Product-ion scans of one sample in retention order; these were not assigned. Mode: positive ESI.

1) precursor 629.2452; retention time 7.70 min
- Abundant: 629.246
- Less abundant: 261.114 / 409.132 / 410.133 / 507.207
- Low abundance: 89.062 / 133.088 / 163.079 / 177.115 / 189.019 / 262.117 / 287.093 / 428.366 / 508.206

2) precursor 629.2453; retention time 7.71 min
- Abundant: 261.114 / 409.133 / 629.245
- Less abundant: 410.139 / 507.209
- Low abundance: 133.088 / 163.079 / 189.020 / 243.104 / 262.118 / 287.094 / 427.366 / 428.366 / 508.211

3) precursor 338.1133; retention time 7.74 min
- Abundant: 98.978 / 158.999 / 338.114
- Less abundant: 91.057 / 103.059 / 111.084 / 111.121 / 116.991 / 133.103 / 135.000 / 145.104 / 159.123 / 177.009 / 255.040

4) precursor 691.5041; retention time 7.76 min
- Abundant: 691.506
- Less abundant: 184.077
- Low abundance: 125.004 / 125.064 / 133.087 / 337.109 / 365.140 / 441.334 / 528.430 / 530.411 / 631.428 / 632.414 / 688.466 / 689.455

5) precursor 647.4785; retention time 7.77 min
- Abundant: 337.109 / 647.479
- Low abundance: 95.053 / 105.071 / 133.087 / 159.123 / 338.113 / 365.139 / 467.354 / 469.375 / 585.415 / 644.422 / 645.405 / 645.478

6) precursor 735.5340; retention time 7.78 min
- Abundant: 735.533
- Low abundance: 133.090 / 177.111 / 179.075 / 337.112 / 338.117 / 394.302 / 445.243 / 497.287 / 616.433 / 732.462 / 732.504 / 733.439 / 733.501

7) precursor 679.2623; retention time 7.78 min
- Abundant: 337.110 / 365.141 / 677.490
- Less abundant: 338.113 / 366.144
- Low abundance: 145.102 / 184.076 / 241.152 / 243.102 / 339.118 / 361.273 / 367.150 / 498.419 / 677.257

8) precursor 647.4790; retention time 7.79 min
- Abundant: 337.110 / 647.478
- Low abundance: 338.111 / 365.140 / 644.434 / 645.410 / 645.466

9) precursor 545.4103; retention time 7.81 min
- Abundant: 545.409
- Less abundant: 117.093 / 337.110
- Low abundance: 125.100 / 175.134 / 255.163 / 313.202 / 338.108 / 389.286 / 447.305 / 487.327 / 542.393 / 543.362 / 543.400

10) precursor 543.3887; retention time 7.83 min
- Abundant: 117.094 / 175.136 / 389.260 / 447.298 / 509.333 / 541.377
- Less abundant: 81.033 / 227.132 / 233.178 / 255.161 / 331.212 / 337.109 / 487.342 / 505.343

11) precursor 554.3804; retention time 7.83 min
- Abundant: 554.379
- Low abundance: 89.062 / 117.092 / 133.089 / 327.207 / 337.111 / 537.454 / 551.372 / 551.655 / 551.882 / 552.365 / 552.870

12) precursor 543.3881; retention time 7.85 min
- Abundant: 117.093 / 175.137 / 337.110 / 389.256 / 447.299 / 505.343 / 541.377
- Less abundant: 233.179 / 255.159 / 313.205 / 331.212 / 371.247 / 448.303 / 487.334

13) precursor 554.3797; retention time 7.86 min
- Abundant: 554.380
- Low abundance: 85.104 / 89.060 / 117.094 / 133.088 / 175.135 / 551.370 / 551.643 / 551.869 / 552.367

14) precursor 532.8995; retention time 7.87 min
- Abundant: 87.047 / 99.083 / 115.077 / 117.094 / 175.135 / 531.393
- Less abundant: 59.052 / 108.088 / 157.126 / 233.177 / 277.219 / 493.329 / 529.382 / 530.381

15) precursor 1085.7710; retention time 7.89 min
- Abundant: 1085.770
- Low abundance: 1083.655 / 1083.706

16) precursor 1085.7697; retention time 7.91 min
- Abundant: 1085.771
- Low abundance: 117.093 / 411.365 / 479.387 / 489.362 / 495.354 / 631.424 / 1083.680 / 1083.741

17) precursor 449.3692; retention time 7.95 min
- Abundant: 95.088 / 109.104 / 133.103 / 143.074 / 147.117 / 157.104 / 159.120 / 161.135 / 163.152 / 177.092 / 187.151 / 329.328 / 413.347 / 431.356

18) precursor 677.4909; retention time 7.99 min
- Abundant: 365.141 / 677.492
- Less abundant: 337.110 / 366.146
- Low abundance: 89.062 / 133.089 / 338.111 / 367.150 / 498.427 / 499.429 / 647.427 / 674.432 / 675.415 / 675.457

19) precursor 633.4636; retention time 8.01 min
- Abundant: 633.464
- Less abundant: 631.428
- Low abundance: 177.120 / 189.076 / 307.264 / 411.364 / 429.380 / 630.394 / 630.445

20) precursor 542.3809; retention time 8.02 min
- Abundant: 115.078 / 387.243 / 539.361 / 540.364
- Less abundant: 97.068 / 133.088 / 173.120 / 311.187 / 329.200 / 389.258 / 445.278 / 447.295 / 503.327 / 505.351

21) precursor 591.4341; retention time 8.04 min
- Abundant: 411.368 / 589.438
- Less abundant: 412.372 / 413.374 / 591.440
- Low abundance: 81.073 / 157.104 / 393.355 / 429.379 / 430.386

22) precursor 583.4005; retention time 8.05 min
- Abundant: 583.400
- Low abundance: 89.062 / 125.100 / 133.088 / 267.156 / 313.277 / 337.112 / 521.388 / 558.022 / 580.404 / 581.306 / 581.404

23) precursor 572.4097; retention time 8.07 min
- Abundant: 117.092 / 175.135 / 233.178 / 313.205 / 337.110 / 365.142 / 371.246 / 389.257 / 505.339 / 563.381 / 569.411
- Less abundant: 81.035 / 429.287 / 447.301

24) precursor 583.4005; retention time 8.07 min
- Abundant: 583.400
- Low abundance: 117.093 / 558.020 / 580.393 / 581.390

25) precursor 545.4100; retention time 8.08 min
- Abundant: 545.409
- Less abundant: 337.109
- Low abundance: 89.061 / 115.077 / 191.182 / 233.078 / 313.273 / 338.110 / 445.287 / 501.362 / 502.370 / 509.320 / 543.321 / 543.378

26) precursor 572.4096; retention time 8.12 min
- Abundant: 117.093 / 175.136 / 313.204 / 331.212 / 337.109 / 389.256 / 447.298 / 505.343 / 563.385 / 569.408 / 570.413
- Less abundant: 233.179 / 371.244 / 448.299

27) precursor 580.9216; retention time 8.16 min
- Abundant: 180.993 / 235.005 / 263.000
- Less abundant: 117.094 / 175.135 / 199.003 / 216.993 / 219.008 / 233.182 / 237.054 / 244.988 / 267.159 / 319.060 / 505.339

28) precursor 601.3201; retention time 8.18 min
- Abundant: 315.102 / 601.320
- Less abundant: 179.071 / 259.039 / 316.105 / 471.182 / 499.250 / 501.265 / 527.246 / 545.257 / 546.260
- Low abundance: 443.189 / 500.253 / 528.251

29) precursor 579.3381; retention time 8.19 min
- Abundant: 180.992 / 262.999
- Less abundant: 152.997 / 162.982 / 199.004 / 216.993 / 219.008 / 235.004 / 237.056 / 244.988 / 264.003 / 319.062 / 375.127 / 449.200

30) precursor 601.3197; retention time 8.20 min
- Abundant: 315.101 / 601.319
- Less abundant: 179.071 / 259.038 / 316.105 / 443.186 / 471.182 / 499.250 / 501.265 / 527.245 / 528.249 / 545.256
- Low abundance: 500.254 / 546.260

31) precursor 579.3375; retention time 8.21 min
- Abundant: 180.992 / 235.004 / 262.999
- Less abundant: 152.998 / 162.982 / 199.003 / 216.993 / 219.008 / 237.056 / 244.988 / 264.002 / 319.062 / 375.125 / 449.198

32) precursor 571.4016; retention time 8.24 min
- Abundant: 115.078 / 569.412
- Less abundant: 311.187 / 329.196 / 387.243 / 389.251 / 445.286 / 447.295 / 556.463 / 561.370 / 568.425
- Low abundance: 173.122 / 175.137 / 313.280

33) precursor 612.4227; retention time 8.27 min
- Abundant: 612.421
- Low abundance: 135.119 / 147.119 / 173.132 / 389.260 / 393.359 / 394.360 / 411.369 / 412.369 / 505.342 / 561.254 / 582.393 / 609.351 / 609.413

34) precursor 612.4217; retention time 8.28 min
- Abundant: 612.422
- Low abundance: 81.034 / 117.093 / 175.135 / 389.249 / 393.357 / 411.369 / 412.370 / 609.364 / 609.425 / 609.904 / 610.412

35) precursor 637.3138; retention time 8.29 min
- Abundant: 337.030 / 393.090 / 525.188 / 581.251 / 582.254
- Less abundant: 147.117 / 239.051 / 325.199 / 337.112 / 469.124 / 526.196 / 634.415 / 635.436 / 637.313

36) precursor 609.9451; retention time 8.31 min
- Abundant: 117.093 / 175.136 / 233.179 / 283.267 / 389.258 / 411.366 / 427.362 / 447.302 / 607.415 / 608.428
- Less abundant: 393.362 / 412.371 / 429.286 / 487.330

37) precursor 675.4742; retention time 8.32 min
- Abundant: 365.139 / 675.474
- Less abundant: 337.109 / 366.143 / 672.449 / 672.948 / 673.442
- Low abundance: 338.121 / 512.441 / 513.437 / 615.422 / 616.427 / 671.949 / 673.942

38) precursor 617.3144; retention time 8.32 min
- Abundant: 477.997 / 540.013 / 558.024 / 613.928 / 617.314
- Less abundant: 269.141 / 315.101 / 331.959 / 393.975 / 413.983 / 455.995 / 476.000 / 614.433 / 615.427

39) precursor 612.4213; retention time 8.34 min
- Abundant: 612.422
- Low abundance: 117.093 / 283.268 / 284.267 / 389.251 / 447.296 / 563.382

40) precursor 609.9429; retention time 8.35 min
- Abundant: 117.093 / 175.136 / 176.139 / 283.267 / 313.202 / 389.258 / 447.299 / 563.380 / 607.423
- Less abundant: 233.174 / 284.265 / 371.244 / 429.294 / 505.340

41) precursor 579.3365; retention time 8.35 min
- Abundant: 180.992 / 235.005 / 262.998
- Less abundant: 162.979 / 199.003 / 216.992 / 219.011 / 244.989 / 264.004 / 283.268 / 319.063 / 337.113 / 576.390 / 577.415

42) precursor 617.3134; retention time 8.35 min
- Abundant: 540.015 / 613.926 / 617.316
- Less abundant: 259.038 / 269.141 / 315.103 / 331.958 / 393.975 / 413.981 / 455.994 / 475.999 / 477.996 / 558.024 / 615.437

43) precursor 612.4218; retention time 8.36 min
- Abundant: 612.421
- Low abundance: 117.093 / 175.136 / 269.141 / 315.103 / 389.256 / 447.302 / 609.417 / 610.401

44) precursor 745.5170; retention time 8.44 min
- Abundant: 745.517
- Less abundant: 742.510 / 743.450 / 743.516
- Low abundance: 101.063 / 157.094 / 195.104 / 233.160 / 281.100 / 337.107 / 365.139 / 366.142 / 509.353 / 743.919

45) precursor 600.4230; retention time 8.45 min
- Abundant: 115.078 / 387.243
- Less abundant: 97.068 / 117.094 / 175.136 / 307.157 / 365.143 / 445.284 / 447.300 / 499.252 / 503.323 / 505.339 / 527.244 / 597.398

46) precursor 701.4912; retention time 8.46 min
- Abundant: 701.491
- Less abundant: 699.474
- Low abundance: 121.105 / 141.091 / 149.098 / 227.130 / 239.243 / 337.104 / 440.367 / 542.451 / 643.423 / 698.491

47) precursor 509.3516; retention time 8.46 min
- Abundant: 507.341 / 507.368 / 509.352
- Less abundant: 133.089 / 145.101 / 153.092 / 197.077 / 199.149 / 237.115 / 273.218 / 506.292 / 506.346

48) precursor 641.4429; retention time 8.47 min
- Abundant: 641.442
- Low abundance: 117.093 / 157.103 / 305.159 / 337.106 / 389.260 / 447.293 / 455.279 / 638.438 / 639.359 / 639.448

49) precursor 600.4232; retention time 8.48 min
- Abundant: 115.077 / 597.397 / 597.894
- Less abundant: 117.092 / 261.133 / 313.202 / 365.140 / 387.240 / 389.258 / 445.282 / 499.249 / 503.331 / 561.377 / 598.402

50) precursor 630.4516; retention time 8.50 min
- Abundant: 117.093 / 175.135 / 233.177 / 389.255 / 447.297 / 505.342 / 563.387 / 621.425
- Less abundant: 115.078 / 255.158 / 313.204 / 331.211 / 487.331 / 627.442

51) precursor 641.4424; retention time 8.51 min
- Abundant: 641.443
- Low abundance: 117.092 / 325.203 / 389.261 / 638.396 / 639.425

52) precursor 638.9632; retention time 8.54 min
- Abundant: 117.092 / 175.136 / 233.180 / 297.282 / 313.198 / 331.216 / 337.112 / 389.258 / 447.295 / 505.343 / 523.364 / 563.388 / 637.410 / 637.451

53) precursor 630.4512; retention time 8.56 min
- Abundant: 117.093 / 175.135 / 313.201 / 331.214 / 389.256 / 447.298 / 505.341 / 563.386 / 621.429
- Less abundant: 115.078 / 233.177 / 371.247 / 448.301 / 622.429

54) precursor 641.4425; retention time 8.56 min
- Abundant: 641.442
- Low abundance: 175.135 / 389.256 / 447.299 / 505.338

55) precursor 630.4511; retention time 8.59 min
- Abundant: 115.078 / 117.093 / 175.135 / 313.202 / 331.214 / 389.256 / 447.299 / 505.340 / 563.381 / 621.426
- Less abundant: 233.177 / 371.244 / 448.304 / 622.428

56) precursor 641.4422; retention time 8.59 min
- Abundant: 641.443
- Low abundance: 117.094 / 175.137 / 305.160 / 389.255 / 447.302 / 505.343 / 639.427

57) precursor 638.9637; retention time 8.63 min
- Abundant: 115.077 / 117.093 / 389.256 / 447.302 / 483.369 / 635.433 / 637.435
- Less abundant: 175.134 / 186.130 / 297.280 / 313.203 / 337.110 / 505.344 / 636.419

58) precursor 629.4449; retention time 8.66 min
- Abundant: 115.077 / 445.285
- Less abundant: 81.034 / 99.083 / 117.092 / 173.121 / 175.136 / 387.241 / 389.253 / 447.295 / 505.340 / 626.418 / 626.926 / 627.453

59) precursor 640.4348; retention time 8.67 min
- Abundant: 640.435
- Low abundance: 115.075 / 117.092 / 157.127 / 445.291 / 447.302 / 505.337 / 563.374 / 590.392 / 621.434 / 637.401 / 637.450 / 637.520 / 638.412

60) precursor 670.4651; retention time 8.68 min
- Abundant: 670.464
- Low abundance: 117.092 / 157.124 / 175.134 / 389.254 / 429.292 / 447.291 / 505.333 / 621.424 / 640.419 / 641.439 / 667.398 / 667.474 / 668.455

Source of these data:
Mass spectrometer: maXis
Material: swab
Title: International Space Station Swab Testing - Maxis
